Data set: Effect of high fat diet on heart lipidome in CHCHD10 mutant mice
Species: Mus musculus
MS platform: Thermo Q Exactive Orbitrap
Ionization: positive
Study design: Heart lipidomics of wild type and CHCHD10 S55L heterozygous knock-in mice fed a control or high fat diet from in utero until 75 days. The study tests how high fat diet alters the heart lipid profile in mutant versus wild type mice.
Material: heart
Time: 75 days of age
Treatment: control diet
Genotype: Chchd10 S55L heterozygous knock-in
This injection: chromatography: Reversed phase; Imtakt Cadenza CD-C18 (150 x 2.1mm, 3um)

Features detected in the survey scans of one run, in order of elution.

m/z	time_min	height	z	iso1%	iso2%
841.5546	14.20	8.2e5	2	82	-
434.7604	14.20	7.2e5	-	-	-
989.5365	14.20	6.1e5	-	-	-
931.5031	14.20	3.7e5	-	-	-
953.5003	14.22	1.1e6	1	72	-
768.5529	14.22	7.5e5	1	52	-
914.5197	14.22	6.6e5	1	65	-
986.6760	14.22	4.7e5	-	-	-
728.5211	14.22	4.4e5	-	-	-
950.5221	14.22	3.6e5	-	-	-
856.5076	14.24	1.1e6	-	-	-
830.6953	14.24	6.3e5	-	-	-
932.4942	14.24	5.4e5	-	-	-
1040.4834	14.24	3.7e5	-	-	-
788.5171	14.24	2.8e5	-	-	-
888.6207	14.26	1.5e6	-	-	-
826.5919	14.26	4.2e5	-	-	-
803.5955	14.26	3.2e5	-	-	-
890.6216	14.26	2.8e5	-	-	-
976.7612	14.28	4.2e5	1	87	-
949.4884	14.28	2.4e5	-	-	-
736.4896	14.30	7.4e5	1	48	-
758.4708	14.30	2.4e5	-	-	-
903.4940	14.32	2.1e6	1	47	-
897.4836	14.32	1.5e6	1	55	19
818.5078	14.32	6.3e5	1	65	-
808.5812	14.32	5.0e5	-	-	-
774.5641	14.32	2.8e5	-	-	-
913.4508	14.32	2.3e5	-	-	-
965.4619	14.32	2.2e5	-	-	-
774.5320	14.32	2.2e5	-	-	-
810.5968	14.32	2.1e5	-	-	-
919.4677	14.34	2.9e5	-	-	-
972.4923	14.34	2.8e5	-	-	-
536.1642	14.34	2.1e5	-	-	-
915.4500	14.36	2.7e5	-	-	-
817.4938	14.36	2.7e5	-	-	-
971.4840	14.38	2.1e5	-	-	-
802.5338	14.40	2.2e6	1	45	-
812.5196	14.44	3.7e6	1	52	13
738.5050	14.44	6.8e5	1	59	19
802.5916	14.44	4.2e5	-	-	-
546.4867	14.44	2.4e5	-	-	-
662.9466	14.44	2.2e5	-	-	-
788.6142	14.44	2.0e5	-	-	-
739.3739	14.46	4.3e5	1	37	24
727.5729	14.46	3.9e5	1	49	-
834.4964	14.46	3.5e5	-	-	-
384.3826	14.46	2.1e5	-	-	-
923.4989	14.48	1.8e6	1	50	26
724.5432	14.48	3.0e5	1	33	-
997.4964	14.48	2.4e5	1	57	-
800.5789	14.48	2.1e5	-	-	-
840.5728	14.50	8.2e5	1	47	16
770.5101	14.50	4.5e5	1	54	21
945.4840	14.50	3.6e5	1	53	-
823.5463	14.50	3.0e5	1	43	-
742.5372	14.50	2.6e5	1	41	-
939.4638	14.50	2.0e5	1	22	-
929.5100	14.52	1.9e6	1	59	19
1014.4882	14.52	3.5e5	1	46	-
387.2882	14.52	2.5e5	1	27	-
938.4622	14.52	2.0e5	-	-	-
526.4302	14.52	2.0e5	-	-	-
784.4859	14.54	1.8e6	1	56	16
826.5338	14.54	6.8e5	1	57	-
800.4597	14.54	4.6e5	1	47	-
906.5972	14.54	4.3e5	1	67	-
806.4679	14.54	3.8e5	1	50	-
941.4662	14.54	3.6e5	1	49	46
991.4805	14.54	2.7e5	1	57	-
837.4951	14.56	2.8e5	1	46	-
816.5745	14.56	2.5e5	1	59	-
880.5827	14.57	3.2e6	1	62	19
752.5181	14.57	2.7e6	1	44	-
768.4920	14.57	6.4e5	1	42	-
928.5876	14.57	2.8e5	1	62	-
763.5430	14.57	2.8e5	-	-	-
821.5288	14.57	2.3e5	-	-	-
834.6008	14.61	2.7e5	1	56	25
469.3643	14.67	4.1e5	1	35	-
448.3900	14.67	3.1e5	1	32	-
828.4738	14.69	2.1e5	1	35	-
784.5117	14.71	2.0e6	1	44	13
879.4933	14.71	7.4e5	1	55	-
815.5360	14.73	2.4e5	-	-	-
575.5021	14.75	4.4e6	1	36	8
857.5151	14.75	2.6e6	1	52	-
873.4819	14.75	4.0e5	1	38	-
932.7376	14.75	3.8e5	1	66	-
704.5210	14.77	2.3e6	1	50	-
835.5299	14.77	2.2e6	1	52	-
613.2705	14.77	3.4e5	-	-	-
788.5573	14.79	9.4e5	1	46	-
765.5198	14.79	2.4e5	-	-	-
890.5205	14.81	5.6e5	-	-	-
528.4974	14.81	2.7e5	-	-	-
806.4441	14.83	7.0e5	-	-	-
850.6066	14.83	5.9e5	-	-	-
948.5014	14.83	4.2e5	-	-	-
738.6461	14.83	2.9e5	-	-	-
913.5260	14.85	3.4e6	1	56	17
794.5081	14.85	1.3e6	1	57	22
863.5095	14.85	7.0e5	-	-	-
826.0438	14.85	5.8e5	-	-	-
863.5524	14.85	5.0e5	-	-	-
894.5401	14.85	4.4e5	-	-	-
688.1789	14.85	3.1e5	1	36	-
810.5254	14.87	3.0e6	1	56	-
896.5344	14.87	1.3e6	1	69	22
829.0518	14.87	1.3e6	1	27	-
864.6177	14.87	1.1e6	1	54	-
832.5093	14.87	9.3e5	1	42	-
686.1801	14.87	7.2e5	-	-	-
905.5072	14.87	7.2e5	-	-	-
817.5589	14.87	5.9e5	2	80	-
965.5407	14.87	4.7e5	-	-	-
961.6740	14.87	4.6e5	-	-	-
1015.6347	14.87	3.4e5	-	-	-
964.5217	14.87	3.2e5	-	-	-
883.5287	14.89	3.0e6	1	56	-
372.3185	14.89	1.2e6	-	-	-
886.5070	14.89	6.0e5	-	-	-
786.5958	14.89	4.7e5	-	-	-
1015.4837	14.89	3.5e5	1	77	-
422.7607	14.89	3.2e5	-	-	-
861.5451	14.91	3.0e6	1	43	-
809.6810	14.91	3.7e5	-	-	-
891.5255	14.91	3.2e5	-	-	-
926.5216	14.91	2.9e5	-	-	-
958.5026	14.91	2.9e5	-	-	-
908.4899	14.91	2.9e5	-	-	-
800.5822	14.91	2.6e5	-	-	-
512.4152	14.91	2.5e5	-	-	-
837.5406	14.93	4.1e5	-	-	-
549.4867	14.93	3.4e5	-	-	-
851.6034	14.93	3.1e5	-	-	-
743.4826	14.93	2.5e5	-	-	-
713.4932	14.93	2.2e5	-	-	-
899.4979	14.95	4.0e5	1	53	-
788.6154	14.95	2.8e5	-	-	-
770.5052	14.95	2.6e5	-	-	-
841.5536	14.95	2.5e5	-	-	-
906.5121	14.97	4.3e5	-	-	-
888.5111	14.97	3.3e5	-	-	-
818.5653	14.98	3.1e6	1	48	15
855.5686	14.98	1.5e6	-	-	-
712.4884	14.98	4.2e5	-	-	-
939.5401	14.98	2.6e5	1	56	-
392.2867	14.98	2.6e5	-	-	-
482.4039	14.98	2.4e5	-	-	-
764.5576	15.00	2.6e6	1	53	17
870.5376	15.00	5.6e5	1	59	32
752.5176	15.00	3.5e5	1	53	-
887.5097	15.02	7.5e5	-	-	-
647.5016	15.02	4.9e5	1	40	-
854.5640	15.04	2.1e6	-	-	-
818.5078	15.04	1.2e6	1	52	-
626.2138	15.04	1.0e6	1	53	47
754.5348	15.04	3.0e5	-	-	-
894.4536	15.04	2.8e5	-	-	-
844.4390	15.04	2.0e5	-	-	-
826.4757	15.06	1.7e6	1	48	-
464.4453	15.06	1.7e6	1	43	9
832.4821	15.06	1.7e6	1	47	18
482.4558	15.06	8.1e5	-	-	-
483.4599	15.06	5.2e5	1	17	-
917.4609	15.06	3.9e5	-	-	-
769.4964	15.06	3.3e5	-	-	-
520.4117	15.06	3.3e5	-	-	-
900.4692	15.06	2.1e5	-	-	-
792.5158	15.08	1.3e6	1	47	-
504.4376	15.08	1.1e6	1	44	12
692.5211	15.08	4.1e5	1	43	-
814.4956	15.08	3.9e5	-	-	-
848.4571	15.08	3.0e5	-	-	-
721.5841	15.10	7.3e5	1	46	12
711.5396	15.12	3.0e6	1	40	10
366.3723	15.12	9.7e5	1	34	-
727.5133	15.12	5.2e5	1	44	-
796.5153	15.12	3.0e5	-	-	-
760.5122	15.14	2.7e6	1	48	-
638.4979	15.20	3.8e5	1	44	-
447.3457	15.20	3.4e5	-	-	-
790.5716	15.22	2.1e6	1	53	14
760.4855	15.22	1.0e6	1	56	-
340.3565	15.22	4.3e5	-	-	-
776.4601	15.22	2.8e5	-	-	-
824.5747	15.22	2.6e5	-	-	-
864.5125	15.24	3.9e5	-	-	-
923.4946	15.24	3.3e5	-	-	-
889.5261	15.26	3.5e6	1	51	17
862.5061	15.26	8.9e5	-	-	-
991.4850	15.26	3.7e5	-	-	-
842.5891	15.26	2.9e5	-	-	-
786.5273	15.28	1.5e6	1	40	-
941.5365	15.28	6.5e5	-	-	-
810.6003	15.28	6.4e5	1	50	-
827.6062	15.28	5.7e5	-	-	-
859.5946	15.28	3.2e5	-	-	-
824.5336	15.28	3.1e5	-	-	-
888.7102	15.28	2.7e5	-	-	-
618.5091	15.28	2.7e5	-	-	-
760.5827	15.28	2.7e5	-	-	-
814.5723	15.30	4.4e6	1	53	16
805.0495	15.30	2.3e6	1	19	-
872.5347	15.30	2.1e6	-	-	-
840.6213	15.30	1.0e6	1	84	-
905.5025	15.30	1.0e6	-	-	-
868.5305	15.30	8.9e5	1	67	-
808.5067	15.30	4.8e5	-	-	-
410.7602	15.30	4.4e5	2	29	-
902.5235	15.30	3.9e5	-	-	-
739.5424	15.30	3.8e5	-	-	-
851.5510	15.32	4.8e5	-	-	-
640.5848	15.32	4.0e5	-	-	-
861.5447	15.34	1.5e6	1	62	-
569.5405	15.34	1.3e6	-	-	-
866.5208	15.34	1.0e6	1	48	-
1195.3278	15.34	7.5e5	2	110	-
1184.8403	15.34	7.3e5	2	82	-
801.5385	15.34	6.6e5	2	101	-
738.5376	15.34	3.8e5	-	-	-
874.5403	15.35	1.0e6	1	45	-
826.5997	15.35	7.3e5	-	-	-
884.4931	15.35	5.0e5	-	-	-
842.6231	15.35	2.0e5	-	-	-
601.5181	15.37	3.4e6	1	45	13
878.5722	15.37	2.9e6	-	-	-
762.5070	15.37	1.4e6	1	45	-
883.5327	15.37	1.4e6	-	-	-
793.5574	15.37	1.2e6	2	66	-
718.5374	15.37	9.0e5	1	41	-
792.5465	15.37	6.3e5	-	-	-
846.5968	15.37	5.7e5	-	-	-
906.5082	15.37	5.1e5	-	-	-
991.6356	15.37	4.8e5	-	-	-
760.5612	15.37	4.1e5	-	-	-
937.6757	15.39	7.0e5	1	81	-
886.4950	15.39	3.3e5	-	-	-
836.5492	15.39	2.1e5	-	-	-
991.4863	15.41	4.3e5	1	43	-
923.4954	15.41	2.6e5	-	-	-
899.5015	15.41	2.3e5	-	-	-
882.5981	15.43	3.3e6	1	59	21
879.5771	15.43	1.5e6	-	-	-
884.5323	15.43	8.3e5	-	-	-
688.4891	15.43	7.0e5	-	-	-
704.5221	15.45	3.4e5	1	39	-
924.5034	15.45	2.5e5	-	-	-
769.4984	15.47	3.8e6	1	47	18
747.5161	15.47	2.8e6	1	38	17
724.6297	15.47	3.8e5	1	54	-
819.5668	15.47	2.2e5	-	-	-
791.4789	15.49	7.9e5	1	50	-
715.5745	15.49	7.0e5	1	43	-
785.4671	15.49	6.6e5	-	-	-
689.4955	15.49	3.5e5	-	-	-
928.5914	15.49	3.4e5	-	-	-
651.5326	15.49	2.0e5	-	-	-
904.5888	15.51	3.6e6	1	55	16
627.5337	15.51	2.7e6	1	41	9
909.5445	15.51	1.9e6	1	53	17
741.5526	15.51	1.4e6	1	41	9
887.5618	15.51	1.3e6	1	49	17
720.4956	15.51	1.2e6	1	47	13
1167.7021	15.51	8.0e5	1	70	-
618.5112	15.51	7.6e5	-	-	-
589.4605	15.51	4.5e5	1	25	-
931.5274	15.51	3.9e5	1	58	-
925.5174	15.51	3.4e5	1	45	-
742.4760	15.51	3.1e5	-	-	-
1189.6864	15.51	2.1e5	1	63	-
632.5274	15.53	1.1e6	1	44	-
554.3921	15.53	9.2e5	-	-	-
569.3627	15.53	8.7e5	1	29	17
1197.7450	15.53	7.5e5	-	-	-
575.4442	15.53	6.3e5	1	26	-
1046.6586	15.53	4.8e5	1	60	-
313.2729	15.53	4.0e5	-	-	-
604.4968	15.53	3.5e5	-	-	-
1024.6747	15.53	2.6e5	-	-	-
576.4656	15.55	4.9e5	1	44	-
533.4137	15.57	6.8e5	1	9	-
468.5131	15.57	3.1e5	-	-	-
917.5098	15.57	2.9e5	1	58	-
794.5343	15.57	2.4e5	-	-	-
553.3887	15.59	2.7e6	-	-	-
890.5735	15.59	2.1e6	1	55	-
613.5183	15.59	1.8e6	1	48	12
585.3581	15.59	3.8e5	1	36	-
772.5168	15.59	2.3e5	-	-	-
389.3447	15.59	2.2e5	-	-	-
710.5924	15.59	2.2e5	1	45	-
895.5293	15.61	1.4e6	1	55	19
795.5119	15.61	1.2e6	1	46	-
873.5413	15.61	1.1e6	-	-	-
791.5613	15.61	7.0e5	-	-	-
569.3840	15.61	6.5e5	1	35	-
750.5052	15.61	4.0e5	1	49	-
836.5160	15.61	3.4e5	1	76	-
619.5149	15.61	3.0e5	-	-	-
548.5399	15.61	2.8e5	1	35	-
890.6513	15.61	2.7e5	-	-	-
590.4824	15.61	2.1e5	-	-	-
911.5023	15.61	2.0e5	1	57	-
794.5668	15.63	3.9e6	1	52	17
788.5573	15.63	1.5e6	1	49	-
564.4284	15.63	1.3e6	1	37	7
773.5323	15.63	5.7e5	1	50	-
822.5976	15.63	3.1e5	1	69	-
817.4937	15.63	2.3e5	-	-	-
838.5718	15.63	2.3e5	1	66	-
1181.7503	15.65	3.9e6	1	67	27
816.5877	15.65	3.7e6	1	53	15
814.5363	15.65	2.1e6	1	51	27
728.6033	15.65	5.3e5	1	45	-
1163.7404	15.65	2.8e5	1	86	37
799.5171	15.67	9.5e5	1	52	15
786.6010	15.67	3.1e5	-	-	-
623.5019	15.67	2.8e5	1	49	-
815.4848	15.67	2.6e5	-	-	-
516.4251	15.67	2.2e5	-	-	-
736.4872	15.69	1.1e6	1	41	-
808.4828	15.69	5.6e5	1	60	-
429.3718	15.69	4.3e5	-	-	-
393.2970	15.69	2.3e5	-	-	-
786.5009	15.71	4.2e6	1	49	-
802.4768	15.71	1.3e6	1	43	14
752.4614	15.71	3.0e5	1	55	-
768.4924	15.71	2.4e5	-	-	-
916.5890	15.71	2.2e5	-	-	-
740.5577	15.73	1.7e6	-	-	-
754.5497	15.73	1.6e6	-	-	-
810.5302	15.73	1.1e6	1	51	-
813.5001	15.73	9.5e5	1	30	-
794.5077	15.73	8.5e5	-	-	-
793.5074	15.73	8.2e5	-	-	-
881.5841	15.73	5.1e5	-	-	-
756.4827	15.73	3.3e5	-	-	-
746.5111	15.74	1.2e6	-	-	-
756.4968	15.74	2.5e5	-	-	-
787.6023	15.76	2.0e5	-	-	-
759.5630	15.78	1.2e6	1	12	-
880.5808	15.78	9.4e5	-	-	-
750.5629	15.78	2.5e5	-	-	-
775.5470	15.80	4.0e6	1	68	-
776.5218	15.80	1.1e6	-	-	-
819.5104	15.80	9.0e5	-	-	-
892.5695	15.80	6.3e5	1	44	-
890.6335	15.80	3.3e5	-	-	-
812.5407	15.80	3.0e5	-	-	-
800.5809	15.80	2.8e5	1	65	-
714.5401	15.80	2.5e5	-	-	-
876.6671	15.80	2.3e5	-	-	-
870.5375	15.82	2.4e6	1	58	27
790.5365	15.82	2.1e6	1	45	-
832.5015	15.82	9.5e5	1	52	-
939.5422	15.82	8.2e5	1	53	-
832.5175	15.82	7.3e5	1	57	-
832.4768	15.82	3.8e5	-	-	-
858.5278	15.82	2.9e5	-	-	-
922.5519	15.82	2.6e5	1	46	-
354.3724	15.82	2.3e5	-	-	-
766.5723	15.84	1.7e6	1	64	-
734.5754	15.84	4.4e5	1	49	-
760.4856	15.86	9.7e5	1	39	-
745.5847	15.86	4.8e5	-	-	-
738.5048	15.88	4.4e6	1	43	-
913.5250	15.88	2.7e6	1	65	-
929.5025	15.88	4.7e5	-	-	-
445.1196	15.90	7.8e5	-	-	-
868.5319	15.90	6.3e5	-	-	-
898.5455	15.90	4.6e5	-	-	-
829.0545	15.94	2.7e6	-	-	-
826.0428	15.94	1.3e6	2	87	-
865.6259	15.94	6.6e5	-	-	-
962.6783	15.96	9.4e5	-	-	-
704.5777	15.98	1.7e6	-	-	-
817.5600	15.98	1.6e6	2	161	-
890.5223	15.98	1.0e6	-	-	-
462.1461	15.98	3.7e5	-	-	-
830.0546	16.00	1.0e6	-	-	-
589.5193	16.00	3.7e5	-	-	-
569.5406	16.02	2.1e6	-	-	-
825.5387	16.02	1.5e6	-	-	-
818.5621	16.02	1.2e6	-	-	-
961.6692	16.02	8.5e5	-	-	-
750.5588	16.02	8.5e5	-	-	-
422.7617	16.02	8.2e5	-	-	-
806.4445	16.03	3.9e6	-	-	-
790.5743	16.03	3.5e6	1	42	-
896.5327	16.03	1.3e6	-	-	-
758.5793	16.03	1.1e6	-	-	-
850.6065	16.03	9.3e5	-	-	-
861.5432	16.07	2.0e6	-	-	-
340.3565	16.09	5.4e5	-	-	-
601.5185	16.11	3.9e6	1	53	-
878.5745	16.11	2.9e6	1	53	-
883.5334	16.11	1.2e6	-	-	-
